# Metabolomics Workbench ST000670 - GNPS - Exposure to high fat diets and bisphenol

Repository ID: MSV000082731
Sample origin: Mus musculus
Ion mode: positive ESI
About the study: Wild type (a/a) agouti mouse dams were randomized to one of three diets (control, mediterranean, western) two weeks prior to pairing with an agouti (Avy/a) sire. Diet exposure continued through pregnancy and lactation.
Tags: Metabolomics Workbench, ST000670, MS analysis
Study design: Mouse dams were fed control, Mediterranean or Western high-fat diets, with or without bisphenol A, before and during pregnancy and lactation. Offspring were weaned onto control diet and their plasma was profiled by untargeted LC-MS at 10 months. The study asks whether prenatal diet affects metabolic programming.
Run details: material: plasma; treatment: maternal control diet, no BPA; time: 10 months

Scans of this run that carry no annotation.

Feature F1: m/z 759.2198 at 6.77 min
125.000,2
184.074,100
185.076,9
757.145,2

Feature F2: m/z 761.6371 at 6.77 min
86.098,4
125.000,10
184.073,100
184.860,9
184.959,8
185.075,36
185.793,1
185.970,2
186.169,2
186.773,2
186.927,2
187.208,2
187.871,1
496.340,3
497.343,5
505.348,2
578.520,3
759.152,23
759.573,2

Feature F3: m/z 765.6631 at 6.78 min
184.074,100
185.077,52
186.079,61
187.081,19
188.083,4
579.533,29
580.540,35
763.601,5

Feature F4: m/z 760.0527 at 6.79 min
86.098,4
125.000,9
166.063,1
184.074,100
184.851,3
184.864,6
184.960,10
185.066,8
185.168,7
187.077,1
478.330,2
496.341,7
504.345,3
522.356,1
577.519,3
758.153,19

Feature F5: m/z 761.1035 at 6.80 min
86.098,5
125.000,11
166.063,1
184.073,100
184.851,3
184.865,3
184.960,6
185.075,15
478.328,1
496.340,3
504.345,1
577.518,1
758.152,5
759.152,5

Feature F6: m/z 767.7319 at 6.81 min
184.074,36
185.077,13
186.078,10
626.521,8
758.570,2
760.585,2
762.592,1
763.595,100

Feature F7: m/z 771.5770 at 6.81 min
146.981,2
184.073,64
185.077,7
478.327,1
504.345,3
577.518,4
578.521,2
599.500,9
600.500,1
626.519,6
630.544,2
723.494,13
724.493,2
758.579,2
760.585,100
761.588,20
762.598,3
763.592,20
767.577,16
768.587,4
769.139,1

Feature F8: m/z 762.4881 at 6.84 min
125.000,4
184.074,100
185.076,44
186.078,20
760.150,9

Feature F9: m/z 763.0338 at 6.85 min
125.000,3
184.074,100
185.077,27
186.078,12
760.153,2

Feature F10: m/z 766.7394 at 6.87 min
125.000,1
184.073,52
185.076,12
186.077,6
339.288,2
526.331,1
577.518,3
580.541,1
581.542,7
583.523,1
625.519,35
707.513,2
762.592,100
763.594,43

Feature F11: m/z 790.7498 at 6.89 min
125.000,4
184.073,100
185.076,17
186.077,14
187.080,3
506.365,1
522.358,1
524.368,3
603.530,2
786.598,69
788.084,2

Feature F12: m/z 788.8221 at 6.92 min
86.098,2
125.000,4
184.073,100
185.076,44
186.078,20
786.085,10

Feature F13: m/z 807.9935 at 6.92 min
125.000,3
146.981,1
184.073,100
185.076,20
186.077,7
603.536,3
625.516,10
749.509,13
786.600,39
787.604,48
788.609,95
789.601,1

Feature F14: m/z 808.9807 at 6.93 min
125.000,2
146.982,4
184.073,100
185.077,4
603.533,6
625.517,25
626.521,7
749.510,28
750.512,10
786.601,24
787.603,26
788.606,16
789.613,4
805.980,2

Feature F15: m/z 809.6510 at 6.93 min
124.999,2
184.074,100
185.076,2
604.539,2
625.516,4
626.521,5
749.511,4
750.512,8
773.507,2
786.600,10
787.603,4
788.605,1
791.638,1
808.005,1
809.647,75

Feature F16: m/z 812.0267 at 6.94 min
86.098,2
125.000,5
184.073,100
185.076,23
186.077,3
809.003,3
809.585,2
809.645,1
810.007,2

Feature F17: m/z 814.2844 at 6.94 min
125.000,3
184.073,100
185.076,29
186.077,16
187.081,3
811.602,48
812.605,33

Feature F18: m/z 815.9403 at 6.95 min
184.073,100
185.076,40
186.077,38
187.081,7
786.604,4
810.593,4
811.606,14
812.594,3
813.611,94
813.663,5

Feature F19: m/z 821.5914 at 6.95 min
125.000,1
184.073,54
185.076,8
186.077,5
187.081,1
194.058,3
649.517,3
650.527,1
758.585,1
773.502,4
774.506,2
786.600,7
787.608,6
788.606,3
808.585,1
809.593,2
810.606,37
811.607,15
812.614,4
813.618,9
814.614,38
815.621,100
816.573,2
816.613,8

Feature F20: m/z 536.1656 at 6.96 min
73.048,1
147.065,2
149.043,9
167.054,12
221.085,1
223.063,3
225.042,4
239.093,7
265.019,2
267.007,2
281.050,11
283.028,2
297.082,2
299.061,100
326.955,1
326.974,1
341.019,2
343.006,1
344.974,13
359.029,11
415.036,23
503.107,29
519.140,23
536.165,93

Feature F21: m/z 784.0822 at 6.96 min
125.001,2
167.055,7
184.073,100
185.077,4
186.077,1
223.061,1
225.045,3
239.094,4
267.000,2
283.033,4
297.083,1
298.102,1
299.061,67
341.106,1
343.000,1
344.971,9
358.994,1
359.027,10
415.038,15
503.108,19
519.139,14
521.109,1
536.164,52
760.579,2
782.078,2

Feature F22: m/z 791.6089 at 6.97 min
184.073,23
185.076,10
186.077,7
187.081,2
789.610,100
791.615,51

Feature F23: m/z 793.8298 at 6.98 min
184.073,62
185.078,2
265.252,1
341.300,2
371.305,3
603.530,2
603.542,1
604.530,2
604.568,2
607.561,2
608.566,2
609.525,1
610.558,2
611.586,1
630.590,2
651.535,100
651.970,1
652.538,58
653.545,12
758.570,3
759.566,2
760.582,16
783.569,1
784.594,3
786.605,6
789.610,7
790.599,2
791.613,34

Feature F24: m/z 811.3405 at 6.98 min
86.097,2
125.000,5
184.073,100
184.960,3
185.076,30
524.370,2
525.373,2
809.005,14

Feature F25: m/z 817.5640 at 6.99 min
125.000,3
184.073,68
185.076,14
506.362,2
525.374,2
526.327,2
527.335,1
810.605,2
811.604,100

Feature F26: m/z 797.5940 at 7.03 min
146.981,2
184.073,75
185.076,4
186.078,1
194.057,1
502.331,4
506.358,1
603.538,4
604.540,2
625.515,11
626.519,3
628.538,2
656.563,1
749.510,13
750.513,3
774.601,83
786.601,100
787.606,26
788.608,2
789.607,2

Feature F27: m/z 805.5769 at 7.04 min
184.073,30
185.076,2
443.259,3
447.287,2
502.329,38
503.333,3
506.361,34
507.351,3
507.368,4
603.537,13
604.544,4
622.498,2
625.516,10
626.531,2
656.568,3
664.274,3
749.506,12
750.509,2
758.569,2
760.589,2
761.439,2
765.474,5
782.576,3
786.602,70
787.607,20
797.627,100
798.095,4
805.577,63

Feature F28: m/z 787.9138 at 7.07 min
86.098,3
125.000,6
184.073,100
184.851,2
184.961,5
185.076,31
186.077,2
524.370,2
525.373,2
604.536,1
627.532,1
785.082,12

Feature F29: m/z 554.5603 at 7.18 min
252.268,3
253.271,3
254.276,1
264.269,28
265.273,37
266.276,17
282.279,3
283.283,5
284.286,2
506.521,2
516.514,1
518.520,9
534.524,7
535.528,1
536.532,100

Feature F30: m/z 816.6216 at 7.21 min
184.073,31
185.076,8
186.078,5
187.080,1
757.512,2
758.567,4
812.032,1
814.624,89
816.629,100

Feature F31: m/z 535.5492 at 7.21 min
252.268,9
253.270,8
264.268,92
265.272,100
266.259,1
270.277,2
271.285,2
282.277,9
282.289,2
283.282,14
505.516,7
517.514,16

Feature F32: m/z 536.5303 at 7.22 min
248.247,1
252.270,6
253.271,8
254.275,2
264.268,84
265.272,100
265.323,2
266.273,16
270.276,3
271.281,1
282.279,11
283.282,11
283.306,2
284.288,2
299.056,1
505.515,5
505.542,1
517.519,13
518.520,7
536.529,61

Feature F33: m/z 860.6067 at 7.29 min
184.073,12
492.344,1
579.533,1
590.311,2
617.546,1
639.531,3
677.546,5
741.473,1
763.525,2
764.607,4
800.542,4
801.536,7
802.624,7
822.632,94
860.595,100

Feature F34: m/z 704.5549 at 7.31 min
184.072,4
269.225,1
271.204,1
279.113,3
287.238,2
297.121,1
308.294,1
335.177,1
337.274,15
343.086,1
361.274,2
493.189,1
549.248,1
563.538,100
605.313,17
623.501,5
641.511,6
658.543,11
702.330,1
704.558,81

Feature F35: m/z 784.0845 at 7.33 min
146.981,5
184.073,54
579.534,10
601.514,22
725.509,36
772.620,100

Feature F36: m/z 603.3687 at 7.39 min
88.121,6
149.023,48
167.035,13
209.085,5
241.082,5
264.270,27
271.209,10
279.113,31
279.167,13
391.285,100
399.151,9
436.332,42
436.347,62
586.426,15

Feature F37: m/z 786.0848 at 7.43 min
124.999,2
184.074,100
185.076,3
784.089,3

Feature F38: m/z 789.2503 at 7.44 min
86.098,2
125.000,5
184.073,100
184.960,3
185.076,19
524.369,1
525.373,1
786.091,1
786.600,3
787.090,9

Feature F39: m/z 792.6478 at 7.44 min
124.999,3
184.073,100
185.076,28
186.077,16
187.081,4
788.616,7
789.617,78

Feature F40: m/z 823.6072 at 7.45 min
184.073,36
185.076,7
186.078,3
640.536,1
682.582,4
764.532,2
765.607,2
788.618,2
789.618,2
791.628,2
792.629,100
810.592,4
811.605,2

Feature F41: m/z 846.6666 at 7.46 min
184.073,13
788.616,100
823.639,9
846.665,21

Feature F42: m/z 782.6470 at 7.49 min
184.073,100
262.254,3
264.268,18
584.576,10
599.497,5
602.586,39
605.555,5
620.601,4
639.570,65
640.574,3
641.577,16
723.489,7
746.597,6
764.641,75
780.588,64
782.646,31

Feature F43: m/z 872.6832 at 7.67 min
184.073,19
639.590,2
763.579,5
814.632,100
822.642,80
872.681,29

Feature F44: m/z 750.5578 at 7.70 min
88.113,11
184.072,1
580.538,2
663.454,1
685.432,1
721.508,52
721.593,1
750.560,100

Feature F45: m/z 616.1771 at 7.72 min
151.037,1
393.295,3
478.391,6
498.148,2
557.161,14
616.175,100

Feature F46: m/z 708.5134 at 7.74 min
327.075,1
337.274,4
339.292,3
385.158,1
439.203,5
440.207,2
441.217,2
495.265,22
496.271,5
497.274,6
551.328,23
552.335,4
553.335,7
567.559,4
593.569,1
601.519,14
607.390,35
608.395,3
609.401,8
619.532,4
636.555,9
663.452,64
665.460,25
665.512,19
665.589,4
666.095,1
667.240,3
708.510,100

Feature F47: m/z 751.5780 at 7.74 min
88.112,13
89.116,1
184.072,3
383.128,2
439.203,7
495.265,27
551.327,41
553.329,5
565.544,2
567.559,2
601.523,3
607.388,43
608.399,3
609.400,3
619.526,2
636.558,2
648.147,2
661.314,2
663.452,84
665.454,6
665.474,2
665.507,6
665.586,3
667.219,2
667.249,2
708.265,4
708.510,100
708.592,3

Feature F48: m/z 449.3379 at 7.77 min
59.062,6
149.023,100
167.032,13
191.071,3
209.082,2
279.159,6
391.285,18
449.338,1

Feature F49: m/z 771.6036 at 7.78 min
149.026,13
167.033,4
264.260,4
279.158,10
391.264,8
391.286,7
612.597,10
630.616,43
630.657,7
641.483,10
641.510,100
753.631,11

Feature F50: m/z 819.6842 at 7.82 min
125.000,2
184.073,65
185.075,9
636.628,2
760.617,5
761.586,7
796.674,5
814.684,100
819.692,42

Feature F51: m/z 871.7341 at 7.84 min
184.073,25
776.587,2
812.568,1
813.685,100
835.662,2
864.646,55
871.740,16
